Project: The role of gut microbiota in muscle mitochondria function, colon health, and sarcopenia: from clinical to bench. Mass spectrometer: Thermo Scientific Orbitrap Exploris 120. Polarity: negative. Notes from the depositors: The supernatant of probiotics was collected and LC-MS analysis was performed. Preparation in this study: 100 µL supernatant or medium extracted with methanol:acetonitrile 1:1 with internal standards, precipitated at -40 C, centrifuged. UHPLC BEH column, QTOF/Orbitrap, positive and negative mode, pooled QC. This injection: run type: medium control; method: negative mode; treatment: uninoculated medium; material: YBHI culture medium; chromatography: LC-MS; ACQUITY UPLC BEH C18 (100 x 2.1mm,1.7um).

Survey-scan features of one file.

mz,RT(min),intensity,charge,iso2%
189.1,3.17,3.9e6,-,-
506.2,3.18,2.8e7,1,4
426.2,3.18,1.0e7,1,-
749.4,3.18,7.3e6,1,11
185.1,3.18,3.4e6,-,-
672.3,3.19,1.4e7,1,8
560.8,3.19,5.8e6,1,-
523.3,3.19,4.1e6,1,6
561.3,3.19,3.7e6,1,-
219.1,3.20,1.3e7,1,-
301.2,3.20,8.2e6,1,-
149.0,3.20,3.9e6,1,-
300.1,3.20,3.6e6,-,-
159.1,3.21,1.1e7,1,-
274.1,3.22,4.5e6,-,-
189.1,3.23,1.6e7,1,-
260.1,3.24,1.1e7,1,-
304.0,3.24,5.2e6,1,-
215.1,3.26,5.9e7,1,1
553.2,3.26,9.7e6,1,6
431.1,3.26,8.8e6,1,3
344.0,3.26,7.6e6,-,-
442.2,3.26,6.9e6,1,3
287.1,3.26,6.2e6,-,-
257.1,3.28,2.0e7,-,-
756.4,3.28,1.9e7,1,10
315.1,3.28,1.0e7,1,-
470.2,3.28,9.8e6,1,-
489.2,3.28,9.1e6,1,5
257.1,3.31,7.4e7,1,1
344.2,3.31,5.5e6,1,11
395.2,3.31,4.4e6,-,-
396.2,3.31,4.3e6,1,7
256.1,3.32,2.1e7,-,-
265.1,3.32,7.5e6,1,19
314.1,3.32,6.9e6,-,-
200.1,3.32,6.4e6,-,-
244.1,3.32,6.1e6,1,-
229.1,3.32,6.1e6,-,-
185.1,3.32,5.2e6,1,-
415.2,3.32,5.1e6,1,-
274.1,3.32,3.4e6,1,-
301.1,3.32,3.3e6,1,18
205.1,3.34,1.1e7,1,7
358.2,3.34,8.9e6,1,-
288.1,3.34,7.1e6,1,-
401.2,3.34,6.6e6,-,-
273.1,3.34,6.4e6,-,-
271.1,3.34,6.3e6,1,-
286.2,3.34,3.5e6,-,-
473.2,3.36,3.4e7,1,5
728.3,3.36,1.0e7,1,11
499.3,3.37,8.1e6,1,4
643.3,3.37,4.9e6,1,8
172.0,3.37,4.1e6,-,-
657.3,3.37,3.5e6,1,7
290.1,3.37,3.3e6,-,-
145.1,3.38,1.2e7,-,-
242.1,3.38,3.5e6,-,-
409.2,3.39,4.4e6,-,-
179.1,3.40,3.3e7,1,-
261.1,3.40,1.1e7,1,-
386.7,3.40,4.6e6,-,-
841.4,3.40,3.3e6,-,-
199.1,3.41,9.8e6,-,-
170.0,3.42,5.1e7,1,-
416.1,3.42,3.5e7,1,-
88.0,3.42,3.4e7,-,-
498.1,3.42,3.2e7,-,-
334.0,3.42,2.7e7,1,2
580.1,3.42,2.7e7,1,-
744.1,3.42,1.5e7,1,-
252.0,3.42,8.9e6,1,-
445.1,3.42,6.9e6,-,-
527.1,3.42,6.9e6,-,-
609.1,3.42,6.4e6,-,-
691.1,3.42,4.9e6,-,-
363.1,3.42,4.7e6,-,-
773.1,3.42,3.7e6,-,-
908.1,3.42,3.4e6,1,-
715.0,3.43,4.3e7,1,7
662.1,3.43,2.1e7,1,4
797.0,3.43,1.5e7,1,5
879.0,3.43,9.0e6,1,-
826.1,3.43,6.2e6,1,-
961.0,3.43,5.4e6,1,-
850.0,3.43,4.1e6,1,-
1043.1,3.43,3.3e6,1,-
932.0,3.43,3.2e6,1,-
768.0,3.43,3.2e6,1,-
70.3,3.43,3.1e6,-,-
141.0,3.44,3.5e8,1,1
387.0,3.44,1.9e8,1,2
305.0,3.44,1.7e8,1,2
469.0,3.44,1.4e8,1,3
551.0,3.44,1.0e8,1,4
633.0,3.44,6.8e7,1,5
223.0,3.44,5.7e7,1,-
739.0,3.44,8.9e6,1,-
657.0,3.44,8.7e6,1,-
903.0,3.44,7.1e6,1,-
575.0,3.44,6.7e6,-,-
821.0,3.44,6.6e6,1,-
509.0,3.44,5.1e6,-,-
985.0,3.44,5.0e6,1,-
124.0,3.44,4.7e6,-,-
427.0,3.44,4.2e6,-,-
493.0,3.44,3.6e6,-,-
1067.0,3.44,3.3e6,1,-
229.1,3.45,3.8e6,-,-
345.0,3.45,3.6e6,1,-
774.1,3.45,3.5e6,-,-
200.1,3.47,5.7e7,-,-
446.1,3.47,1.9e7,1,-
364.1,3.47,1.7e7,1,-
528.1,3.47,1.4e7,1,4
610.1,3.47,1.0e7,1,5
282.1,3.47,1.0e7,1,-
692.1,3.47,7.0e6,1,-
118.1,3.48,3.0e7,1,-
216.1,3.49,9.4e6,1,-
340.2,3.49,4.8e6,1,-
191.1,3.50,6.7e6,-,-
258.2,3.51,2.8e7,-,-
165.0,3.51,1.3e7,1,-
201.1,3.51,5.8e6,-,-
173.1,3.51,5.4e6,-,-
195.1,3.51,3.1e6,-,-
290.1,3.52,1.7e7,1,18
344.2,3.52,6.7e6,1,-
281.1,3.52,4.4e6,-,-
512.3,3.52,3.4e6,1,-
560.2,3.52,3.3e6,1,-
259.1,3.53,9.8e7,1,2
225.1,3.53,1.5e7,-,-
241.1,3.53,1.1e7,-,-
666.4,3.53,7.5e6,1,7
502.8,3.54,1.4e7,1,-
503.3,3.54,7.7e6,-,-
330.2,3.54,7.6e6,1,-
583.3,3.54,6.8e6,1,-
202.1,3.54,5.3e6,1,-
393.2,3.54,5.0e6,1,-
245.1,3.56,3.1e7,1,-
559.3,3.56,7.8e6,-,-
602.3,3.56,6.0e6,1,10
74.0,3.58,1.0e7,-,-
232.1,3.58,7.7e6,1,-
131.0,3.58,3.6e6,-,-
317.1,3.59,2.8e7,1,2
277.1,3.59,6.0e6,1,12
242.1,3.59,5.8e6,1,-
164.0,3.60,7.4e6,-,-
175.0,3.61,4.8e7,1,-
87.0,3.61,3.3e7,-,-
157.0,3.61,4.6e6,-,-
113.0,3.61,3.5e6,-,-
376.2,3.62,8.8e6,1,-
753.4,3.62,5.8e6,1,-
346.2,3.62,4.9e6,1,-
303.1,3.62,4.5e6,1,-
145.0,3.62,3.6e6,-,-
356.1,3.62,3.3e6,-,-
612.3,3.63,9.3e6,1,6
751.4,3.64,4.8e6,1,-
195.1,3.65,6.7e7,1,-
161.0,3.65,1.2e7,1,-
258.2,3.65,4.9e6,-,-
453.2,3.66,6.3e7,1,4
316.2,3.66,6.5e6,-,-
265.1,3.66,5.0e6,1,-
187.0,3.66,3.4e6,-,-
245.1,3.67,9.9e7,1,-
104.0,3.67,3.4e7,1,-
131.0,3.67,2.0e7,1,-
403.1,3.67,1.4e7,1,-
558.3,3.67,1.2e7,1,5
103.0,3.67,1.1e7,-,-
677.3,3.67,5.3e6,1,8
278.6,3.67,4.4e6,-,-
275.1,3.67,4.1e6,-,-
311.0,3.69,2.5e7,1,9
154.1,3.69,1.1e7,1,-
640.3,3.69,3.9e6,1,9
373.2,3.69,3.8e6,1,-
387.2,3.70,9.1e6,1,-
218.1,3.70,3.3e6,-,-
244.2,3.71,7.7e6,-,-
405.2,3.71,3.5e6,1,-
811.4,3.71,3.2e6,1,9
101.0,3.72,1.2e7,-,-
231.1,3.73,1.9e7,-,-
531.2,3.75,9.2e6,1,5
444.2,3.75,4.6e6,1,-
246.1,3.75,4.1e6,-,-
319.1,3.76,6.4e6,1,-
117.0,3.78,1.2e8,1,-
73.0,3.78,1.4e7,-,-
188.1,3.78,7.7e6,1,-
459.1,3.78,7.1e6,1,-
746.4,3.78,6.9e6,1,14
550.2,3.78,6.9e6,1,6
524.2,3.78,3.6e6,1,19
99.0,3.78,3.2e6,-,-
177.0,3.79,1.9e7,1,-
159.0,3.79,9.6e6,-,-
215.1,3.79,5.0e6,-,-
316.1,3.80,1.6e7,1,10
242.1,3.80,8.4e6,-,-
332.1,3.80,5.4e6,1,-
267.0,3.80,5.0e6,1,7
658.2,3.80,4.0e6,1,-
147.0,3.81,2.0e7,-,-
232.0,3.81,1.1e7,1,-
328.1,3.81,7.7e6,-,-
358.1,3.81,3.2e6,-,-
174.0,3.82,9.1e6,1,-
239.1,3.82,5.9e6,1,-
297.0,3.82,4.4e6,-,-
341.1,3.83,3.5e7,1,3
161.0,3.83,3.3e7,1,12
179.1,3.83,2.1e7,1,-
683.2,3.83,2.0e7,1,-
576.2,3.83,1.8e7,1,6
359.2,3.83,1.8e7,1,-
221.1,3.83,5.3e6,-,-
629.3,3.83,4.9e6,1,7
257.1,3.84,9.5e7,1,1
214.0,3.84,1.0e7,-,-
556.2,3.84,6.8e6,1,7
599.2,3.84,4.7e6,1,6
433.2,3.84,3.5e6,1,-
146.0,3.85,1.5e8,-,-
488.2,3.85,4.6e7,1,5
128.0,3.85,8.2e6,-,-
227.1,3.85,6.2e6,1,-
261.1,3.85,5.5e6,-,-
102.1,3.85,3.7e6,-,-
207.1,3.85,3.6e6,1,-
487.2,3.85,3.2e6,-,-
243.1,3.86,1.4e8,1,1
244.1,3.86,1.4e7,1,-
685.3,3.86,1.1e7,1,-
685.8,3.86,7.9e6,-,-
483.3,3.87,5.6e6,1,-
346.1,3.87,4.5e6,1,-
611.2,3.88,4.0e6,1,5
585.2,3.88,3.6e6,1,-
401.1,3.90,1.3e8,1,29
133.0,3.90,7.4e7,1,1
132.0,3.90,4.0e7,-,-
474.1,3.90,3.3e7,1,4
247.1,3.90,1.0e7,1,-
232.0,3.90,8.1e6,-,-
217.1,3.90,7.2e6,-,-
115.0,3.90,6.5e6,-,-
543.2,3.91,7.3e6,1,23
560.3,3.91,5.1e6,1,-
201.1,3.91,4.6e6,1,12
88.0,3.91,3.9e6,-,-
523.3,3.91,3.3e6,-,-
499.2,3.93,2.8e7,1,5
386.2,3.93,6.2e6,-,-
432.7,3.93,4.1e6,1,-
531.2,3.94,1.6e7,1,6
594.3,3.95,4.4e7,1,6
346.1,3.95,4.2e6,-,-
217.1,3.96,2.0e7,1,-
256.1,3.96,1.5e7,-,-
566.8,3.96,7.0e6,1,-
567.3,3.96,4.5e6,-,-
580.3,3.98,9.4e6,1,6
588.2,3.98,6.9e6,1,-
233.1,4.00,7.7e6,1,-
332.1,4.01,7.6e6,1,-
488.2,4.01,5.9e6,1,-
334.1,4.01,5.8e6,1,-
243.1,4.01,5.1e6,-,-
203.1,4.02,6.7e6,1,-
323.0,4.02,4.9e6,1,-
274.1,4.03,6.5e6,1,-
219.1,4.03,5.1e6,1,7
387.2,4.03,4.2e6,-,-
260.1,4.03,3.2e6,1,-
388.2,4.04,3.7e6,-,-
374.2,4.05,6.0e6,-,-
574.3,4.05,3.7e6,1,-
416.1,4.06,1.5e7,1,3
559.2,4.06,4.7e6,1,-
397.0,4.08,2.2e7,1,9
223.0,4.08,3.3e6,1,18
514.1,4.10,4.5e6,1,-
429.2,4.10,3.3e6,1,-
97.0,4.11,4.9e7,-,-
194.9,4.11,3.6e7,1,9
304.1,4.11,1.4e7,1,2
239.0,4.11,1.3e7,1,10
307.0,4.12,5.2e6,-,-
209.0,4.14,6.3e6,1,-
190.0,4.14,4.4e6,-,-
360.1,4.14,4.3e6,-,-
475.2,4.14,3.9e6,-,-
384.2,4.14,3.3e6,1,-
558.2,4.15,5.2e6,-,-
404.1,4.15,3.7e6,1,4
171.0,4.16,1.6e7,1,-
277.0,4.16,6.2e6,1,5
173.0,4.20,1.5e7,1,-
129.0,4.20,7.8e6,-,-
304.1,4.20,4.4e6,1,-
655.3,4.21,9.1e6,1,7
327.1,4.21,7.8e6,1,-
216.1,4.21,5.9e6,1,-
734.3,4.22,5.9e6,1,10
516.2,4.25,5.1e6,-,-
129.0,4.26,9.4e6,-,-
85.0,4.26,4.5e6,-,-
474.2,4.27,1.1e7,1,27
575.2,4.28,7.5e6,1,5
441.7,4.28,4.1e6,1,-
618.3,4.28,4.0e6,-,-
545.2,4.30,3.5e6,1,-
504.1,4.31,6.3e7,1,5
531.2,4.31,5.9e6,1,-
566.8,4.31,4.6e6,1,-
546.7,4.32,1.3e7,1,-
275.1,4.32,1.1e7,1,1
547.2,4.32,7.4e6,1,-
205.0,4.33,1.3e7,1,-
243.1,4.33,3.7e6,-,-
261.1,4.34,5.6e6,1,-
274.1,4.35,4.1e6,-,-
517.2,4.36,6.9e6,1,7
173.0,4.36,4.8e6,1,-
191.0,4.37,1.8e8,1,1
111.0,4.38,1.8e7,-,-
297.0,4.40,3.6e6,1,3
97.0,4.41,3.4e7,-,-
176.9,4.41,8.8e6,-,-
194.9,4.41,7.2e6,-,-
79.0,4.41,6.9e6,-,-
547.2,4.44,5.9e6,1,-
547.7,4.45,3.1e6,-,-
375.1,4.46,6.3e6,1,-
504.1,4.49,8.0e7,1,5
336.1,4.51,8.3e6,1,-
673.3,4.51,6.1e6,1,8
423.2,4.58,3.6e6,1,-
503.2,4.61,3.2e6,-,-
191.0,4.62,7.3e7,-,-
191.0,4.67,7.7e7,-,-
578.7,4.69,3.9e6,1,-
173.1,4.80,5.2e7,1,-
307.2,4.80,5.7e6,1,-
131.1,4.81,9.0e6,-,-
145.1,4.88,1.4e8,1,-
89.0,4.88,9.1e6,-,-
191.0,5.03,4.1e7,-,-
111.0,5.08,4.3e6,-,-
190.0,5.18,4.3e6,-,-
